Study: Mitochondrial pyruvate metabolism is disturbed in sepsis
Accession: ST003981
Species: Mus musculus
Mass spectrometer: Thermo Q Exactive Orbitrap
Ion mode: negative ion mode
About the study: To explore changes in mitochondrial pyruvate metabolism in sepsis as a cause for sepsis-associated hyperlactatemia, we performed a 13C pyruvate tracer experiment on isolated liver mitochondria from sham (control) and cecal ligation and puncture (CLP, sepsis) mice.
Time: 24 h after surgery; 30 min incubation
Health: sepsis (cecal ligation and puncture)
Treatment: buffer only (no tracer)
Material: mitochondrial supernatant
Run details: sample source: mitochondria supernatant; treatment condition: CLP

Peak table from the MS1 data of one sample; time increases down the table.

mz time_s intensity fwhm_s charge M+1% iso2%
241.105 1592 3.2e5 7 - - -
394.292 1592 3.1e5 6 - - -
346.200 1592 2.9e5 4 - - -
183.102 1592 2.9e5 17 - - -
199.145 1592 6.9e6 15 1 12 -
318.182 1592 3.5e6 22 1 21 33
509.359 1592 2.5e6 17 1 26 -
313.248 1592 7.5e5 21 - - -
291.006 1592 6.7e5 14 - - -
277.027 1592 6.2e5 13 - - -
238.217 1592 6.0e5 11 - - -
303.004 1592 5.0e5 11 - - -
183.027 1592 4.4e5 54 - - -
241.155 1592 3.7e5 11 - - -
411.249 1592 3.4e5 35 - - -
263.011 1593 2.1e6 14 - - -
387.024 1593 1.3e6 9 - - -
345.013 1593 1.2e6 10 - - -
370.222 1593 1.1e6 37 - - -
169.012 1593 7.5e5 33 - - -
115.923 1593 3.3e5 4 - - -
157.012 1593 3.2e5 7 - - -
248.996 1593 3.1e5 4 - - -
127.001 1594 5.2e6 32 - - -
305.022 1594 4.6e6 13 1 10 -
169.048 1594 2.4e6 32 - - -
234.149 1594 7.4e5 33 - - -
132.942 1594 5.9e5 170 - - -
134.025 1594 2.9e5 10 - - -
131.944 1594 2.5e6 634 - - -
329.214 1594 8.6e5 29 - - -
115.919 1594 4.5e5 9 - - -
158.127 1594 3.8e5 11 - - -
321.253 1595 5.3e5 22 - - -
390.149 1595 3.8e5 13 - - -
209.004 1595 1.0e6 17 - - -
253.168 1595 7.8e5 16 - - -
251.050 1595 6.6e5 20 - - -
697.538 1596 3.1e6 12 - - -
328.222 1596 9.8e5 17 - - -
329.207 1596 9.5e5 15 - - -
380.254 1596 8.8e5 18 - - -
98.939 1596 6.9e5 111 - - -
285.189 1596 4.1e5 17 - - -
702.517 1596 8.6e5 11 - - -
398.253 1596 6.1e5 44 - - -
358.161 1596 5.1e5 9 - - -
283.201 1596 3.9e5 37 - - -
563.407 1596 3.6e5 10 - - -
276.159 1597 8.5e6 12 1 18 -
320.221 1597 9.6e5 36 - - -
241.191 1597 6.6e5 17 - - -
102.932 1598 3.9e5 50 - - -
232.170 1598 3.6e5 12 - - -
349.261 1598 3.3e5 9 - - -
325.200 1598 9.5e5 18 - - -
631.481 1598 4.9e5 12 - - -
316.248 1599 1.5e6 17 1 20 -
698.541 1599 1.3e6 13 - - -
350.270 1599 6.5e5 15 - - -
636.459 1599 6.4e5 14 - - -
344.233 1599 6.4e5 11 - - -
480.216 1599 5.7e5 15 - - -
630.468 1599 4.3e5 13 - - -
117.925 1599 4.3e5 75 - - -
405.274 1599 3.5e5 7 - - -
259.190 1599 3.4e5 7 - - -
355.249 1599 3.0e5 9 - - -
575.418 1599 1.5e6 18 - - -
256.227 1599 7.4e5 17 - - -
595.506 1599 5.1e5 23 - - -
285.254 1599 4.3e5 24 - - -
703.520 1599 3.6e5 8 - - -
257.194 1599 3.6e5 14 - - -
401.328 1599 3.3e5 15 - - -
430.268 1599 3.0e5 6 - - -
201.025 1600 3.0e5 24 - - -
386.309 1600 3.0e5 3 - - -
281.194 1600 8.0e6 21 1 7 -
373.269 1600 1.2e6 22 - - -
355.258 1601 4.1e6 46 1 22 -
208.134 1601 2.9e6 49 - - -
101.934 1601 1.5e6 209 - - -
347.232 1601 5.7e5 53 - - -
435.247 1601 5.7e5 15 - - -
451.280 1601 3.7e5 15 - - -
176.144 1601 3.5e5 9 - - -
589.422 1601 3.1e5 3 - - -
270.243 1601 2.9e5 10 - - -
116.928 1602 8.9e6 55 - - -
349.267 1602 6.0e6 15 - - -
306.206 1602 5.5e6 13 1 18 -
266.212 1602 4.9e6 19 1 17 -
300.217 1602 2.5e6 21 1 18 -
227.165 1602 1.3e6 14 - - -
629.465 1602 1.1e6 13 - - -
356.242 1602 7.8e5 30 - - -
340.247 1602 4.5e5 16 - - -
508.375 1602 3.6e5 14 - - -
377.274 1602 3.5e5 15 - - -
223.157 1602 3.3e5 11 - - -
411.260 1602 3.2e5 11 - - -
576.421 1602 5.0e5 18 - - -
319.201 1602 4.0e5 10 - - -
256.191 1603 2.5e6 15 - - -
222.149 1603 2.0e6 25 - - -
317.198 1603 1.5e6 17 - - -
259.136 1603 6.5e5 16 - - -
384.240 1603 5.4e5 13 - - -
436.281 1603 3.9e5 17 - - -
229.163 1603 3.2e5 20 - - -
209.067 1603 3.1e5 18 - - -
86.061 1603 3.0e5 20 - - -
410.253 1604 3.1e5 9 - - -
134.025 1604 3.3e5 15 - - -
307.201 1604 3.3e5 15 - - -
128.108 1605 2.3e6 23 - - -
409.269 1605 1.0e6 15 - - -
394.292 1605 6.0e5 15 - - -
359.225 1605 5.7e5 32 - - -
209.137 1605 4.5e5 22 - - -
152.108 1605 3.5e5 13 - - -
156.067 1605 3.1e5 4 - - -
357.209 1606 5.1e5 21 - - -
193.123 1606 2.9e5 6 - - -
338.288 1606 2.9e5 11 - - -
200.165 1607 1.8e6 28 - - -
240.124 1607 7.5e5 121 - - -
334.177 1607 6.7e5 22 - - -
289.184 1607 3.6e5 30 - - -
358.221 1607 2.6e6 44 - - -
260.186 1607 8.9e5 25 - - -
99.045 1607 5.7e5 196 - - -
525.354 1607 5.6e5 31 - - -
257.186 1607 4.9e5 24 - - -
374.217 1607 4.1e5 26 - - -
425.264 1607 3.8e5 147 - - -
411.249 1607 3.5e5 14 - - -
331.222 1607 3.2e5 21 - - -
373.233 1608 4.8e5 57 - - -
346.200 1608 3.0e5 8 - - -
211.181 1608 4.3e5 15 - - -
371.217 1608 3.6e5 9 - - -
342.299 1609 4.2e6 20 1 22 -
302.188 1609 7.1e5 18 - - -
423.321 1609 6.6e5 22 - - -
379.222 1609 5.5e5 27 - - -
493.364 1609 3.0e5 11 - - -
326.232 1610 8.2e6 25 1 18 -
224.165 1610 7.7e6 16 1 15 -
356.206 1610 2.5e6 18 - - -
299.204 1610 1.1e6 42 - - -
319.195 1610 4.5e5 18 - - -
453.296 1610 3.5e5 17 - - -
171.150 1610 3.5e5 11 - - -
352.211 1611 5.3e5 177 - - -
380.243 1611 5.0e5 26 - - -
251.176 1611 3.2e5 9 - - -
511.375 1612 3.5e5 10 - - -
271.202 1612 5.1e5 18 - - -
355.294 1612 4.4e5 41 - - -
187.061 1612 3.0e5 5 - - -
469.291 1612 2.9e5 10 - - -
372.237 1613 1.5e6 20 1 24 -
324.216 1613 1.2e6 52 - - -
292.154 1613 3.9e5 26 - - -
130.087 1613 3.7e5 21 - - -
401.264 1613 3.1e5 6 - - -
275.185 1614 1.3e6 24 - - -
439.353 1614 9.2e5 46 - - -
213.149 1614 3.6e5 22 - - -
313.212 1614 1.9e6 26 1 17 -
295.238 1614 1.4e6 39 - - -
297.253 1614 3.2e5 9 - - -
263.164 1615 3.7e5 15 - - -
265.180 1615 1.5e6 14 1 16 -
293.186 1615 1.2e6 15 - - -
357.274 1615 1.2e6 24 - - -
290.196 1616 1.6e6 15 - - -
249.149 1616 3.7e5 12 - - -
439.280 1616 4.6e5 106 - - -
371.245 1616 3.2e5 9 - - -
125.097 1617 1.4e6 28 - - -
294.189 1617 3.0e5 5 - - -
397.233 1618 3.2e5 25 - - -
716.532 1618 9.7e5 9 1 40 -
652.491 1618 5.3e5 10 - - -
368.257 1619 1.4e6 12 - - -
650.475 1619 1.1e6 10 1 41 -
450.266 1619 9.2e5 11 - - -
351.235 1619 3.3e5 8 - - -
735.526 1619 3.0e6 11 1 55 11
677.485 1619 1.3e6 9 1 44 -
648.459 1619 5.2e5 13 - - -
403.236 1619 5.0e5 11 - - -
531.266 1619 4.0e5 10 - - -
594.412 1619 3.9e5 11 - - -
128.108 1620 2.2e6 12 - - -
467.185 1620 1.6e6 11 1 24 -
310.220 1620 7.9e5 17 - - -
666.469 1620 7.2e5 13 - - -
717.515 1620 4.7e5 11 - - -
699.534 1620 3.2e5 10 - - -
757.508 1620 9.9e5 10 1 45 -
430.255 1620 5.9e5 14 - - -
280.178 1620 5.0e5 14 - - -
345.193 1620 4.1e5 13 - - -
148.061 1620 3.3e5 22 - - -
207.051 1620 3.1e5 19 - - -
137.024 1620 2.9e5 7 - - -
449.262 1621 4.0e6 12 - - -
463.247 1621 4.2e5 11 - - -
401.337 1621 4.0e5 44 - - -
435.247 1621 3.4e5 9 - - -
341.206 1621 3.4e5 18 - - -
309.217 1622 4.1e6 16 - - -
241.155 1622 3.1e5 16 - - -
229.144 1622 3.0e5 4 - - -
367.274 1622 5.0e5 11 - - -
411.249 1622 3.1e5 5 - - -
220.134 1623 7.4e5 19 - - -
707.568 1623 1.1e6 10 1 37 -
285.217 1623 6.3e5 36 - - -
769.397 1623 3.5e5 13 - - -
339.299 1624 7.8e6 20 - - -
245.186 1624 2.3e6 20 - - -
480.344 1624 1.5e6 21 - - -
370.241 1624 3.4e5 22 - - -
469.364 1624 3.1e5 18 - - -
375.277 1625 1.5e6 22 1 23 -
371.290 1625 3.5e5 11 - - -
370.268 1625 3.5e5 9 - - -
368.206 1625 2.9e5 20 - - -
169.087 1625 1.0e6 20 - - -
396.293 1625 6.0e5 36 - - -
663.469 1625 4.3e5 14 - - -
481.328 1625 3.8e5 17 - - -
278.175 1626 3.2e6 17 1 18 -
367.268 1626 6.5e5 14 - - -
415.316 1626 6.2e5 31 - - -
141.019 1626 5.5e5 9 - - -
507.344 1626 3.1e5 13 - - -
340.303 1626 1.7e6 20 - - -
252.196 1626 1.4e6 19 - - -
169.123 1626 7.6e5 44 - - -
212.202 1626 6.8e5 12 - - -
377.274 1626 5.1e5 19 - - -
295.201 1627 3.5e6 24 - - -
305.207 1627 4.7e5 21 - - -
481.347 1627 4.3e5 21 - - -
349.247 1627 5.8e6 20 1 21 -
395.290 1627 2.5e6 38 - - -
399.285 1627 2.0e6 18 - - -
366.299 1627 6.1e5 14 - - -
405.274 1627 4.7e5 30 - - -
427.353 1627 3.2e5 18 - - -
662.474 1628 4.1e5 9 - - -
246.190 1628 3.3e5 10 - - -
653.620 1630 9.1e5 10 1 48 -
386.253 1630 7.6e5 41 - - -
296.205 1630 6.3e5 20 - - -
386.326 1630 4.2e5 13 - - -
396.238 1630 3.8e5 87 - - -
408.308 1630 2.7e6 14 1 23 -
666.615 1630 1.1e6 11 1 44 -
339.263 1630 8.8e5 20 - - -
315.227 1631 7.3e5 19 - - -
395.327 1631 4.1e5 24 - - -
409.342 1631 4.0e5 25 - - -
282.198 1631 3.0e5 3 - - -
355.230 1631 3.2e6 17 1 9 -
237.136 1631 2.6e6 17 1 16 -
355.222 1631 8.9e5 40 - - -
293.222 1631 8.4e5 22 - - -
607.505 1631 4.5e5 20 - - -
400.288 1631 4.2e5 15 - - -
341.170 1631 3.6e5 14 - - -
335.240 1632 1.1e6 13 - - -
327.191 1632 9.1e5 15 - - -
597.521 1632 4.1e5 16 - - -
340.247 1632 3.8e5 21 - - -
274.201 1632 3.5e5 5 - - -
270.134 1632 3.3e5 19 - - -
414.369 1633 1.3e6 19 1 29 -
181.123 1633 6.3e5 72 - - -
447.133 1633 4.3e5 11 - - -
326.313 1633 3.8e5 10 - - -
207.150 1633 3.3e5 5 - - -
251.152 1634 3.9e6 15 - - -
329.243 1634 3.1e6 13 1 17 -
422.293 1634 9.0e5 17 - - -
330.182 1634 8.9e5 17 - - -
621.521 1634 7.3e5 12 - - -
194.082 1634 3.9e5 26 - - -
148.061 1634 3.0e5 21 - - -
334.237 1634 4.7e6 13 - - -
435.285 1634 2.2e6 15 - - -
227.212 1634 9.1e5 11 - - -
485.432 1634 3.9e5 10 - - -
364.258 1634 3.3e5 14 - - -
168.103 1635 7.9e5 36 - - -
258.170 1635 3.8e5 15 - - -
306.170 1635 3.4e5 7 - - -
308.221 1635 3.2e5 7 - - -
316.211 1635 8.4e5 22 - - -
252.155 1635 5.3e5 14 - - -
325.157 1635 5.1e5 11 - - -
281.186 1635 3.7e5 17 - - -
579.472 1635 3.3e5 6 - - -
570.485 1636 1.0e6 11 1 29 -
436.289 1636 6.2e5 13 - - -
290.175 1636 5.1e5 20 - - -
394.181 1636 5.0e5 13 - - -
461.358 1636 4.3e5 8 - - -
312.178 1637 3.8e6 13 1 18 -
126.129 1637 2.7e6 13 - - -
525.391 1637 9.5e5 9 - - -
557.490 1637 8.3e5 9 1 48 -
234.149 1637 7.7e5 18 - - -
310.212 1637 4.0e5 13 - - -
499.374 1637 3.7e5 10 - - -
429.296 1637 3.6e5 16 - - -
332.221 1637 3.1e5 10 - - -
295.209 1637 3.0e5 7 - - -
369.246 1637 2.9e5 3 - - -
394.270 1637 1.4e6 21 1 23 -
436.309 1637 6.5e5 14 - - -
340.178 1637 5.2e5 13 - - -
267.207 1637 4.4e5 14 - - -
566.454 1637 2.9e5 16 - - -
497.395 1637 2.9e5 10 - - -
609.521 1638 9.3e5 13 1 44 -
511.375 1638 7.0e5 18 - - -
326.163 1638 5.5e5 12 - - -
283.201 1638 4.9e5 18 - - -
354.347 1638 4.6e5 17 - - -
323.185 1638 4.3e5 13 - - -
378.227 1638 4.0e5 20 - - -
389.300 1638 3.2e5 9 - - -
265.199 1638 3.2e5 21 - - -
225.168 1638 3.1e5 16 - - -
397.306 1638 1.8e6 28 - - -
387.248 1638 8.0e5 18 - - -
130.087 1638 3.5e5 68 - - -
337.284 1639 1.7e6 23 - - -
346.200 1639 3.1e5 13 - - -
299.233 1639 2.0e6 20 - - -
306.183 1639 5.3e5 22 - - -
270.206 1640 7.2e6 25 1 16 -
251.176 1640 9.7e5 16 - - -
501.390 1640 7.2e5 12 - - -
330.227 1641 4.4e6 25 1 18 -
369.238 1641 1.7e6 18 - - -
252.160 1641 1.8e6 29 - - -
224.201 1641 7.5e5 12 - - -
194.155 1641 5.7e5 26 - - -
278.211 1641 5.0e5 22 - - -
398.309 1641 4.7e5 24 - - -
300.236 1641 3.8e5 16 - - -
143.127 1641 3.0e5 5 - - -
513.391 1642 1.4e6 13 1 37 -
318.182 1642 1.2e6 32 - - -
433.270 1642 4.0e5 30 - - -
338.288 1642 3.9e5 17 - - -
373.261 1642 4.4e5 18 - - -
313.201 1643 5.4e5 16 - - -
395.273 1643 3.2e5 3 - - -
100.934 1644 1.0e7 8 - - -
248.165 1644 5.1e5 43 - - -
417.274 1644 3.7e5 40 - - -
509.359 1645 7.1e5 34 - - -
444.307 1645 3.8e5 13 - - -
416.264 1645 3.0e5 10 - - -
325.248 1645 6.1e5 47 - - -
437.265 1645 4.1e5 40 - - -
267.178 1645 3.0e5 6 - - -
362.279 1646 1.0e6 14 - - -
494.396 1646 3.9e5 14 - - -
265.191 1646 3.5e5 14 - - -
292.154 1646 3.3e5 14 - - -
237.116 1646 6.8e5 12 - - -
352.156 1646 3.8e5 35 - - -
411.249 1646 3.3e5 9 - - -
142.095 1646 3.1e5 5 - - -
277.180 1647 2.3e6 13 1 17 -
329.206 1647 1.3e6 17 - - -
316.167 1647 7.8e5 14 - - -
207.051 1647 3.2e5 30 - - -
102.932 1647 3.1e5 20 - - -
419.290 1647 1.3e6 25 1 27 -
507.344 1647 4.7e5 17 - - -
394.331 1647 3.4e5 10 - - -
313.248 1648 1.2e6 16 - - -
294.217 1648 5.2e5 28 - - -
271.190 1648 3.9e5 10 - - -
370.241 1648 3.5e5 15 - - -
426.296 1648 3.4e5 9 - - -
354.282 1648 3.3e5 21 - - -
401.264 1649 4.6e5 16 - - -
134.025 1649 3.2e5 26 - - -
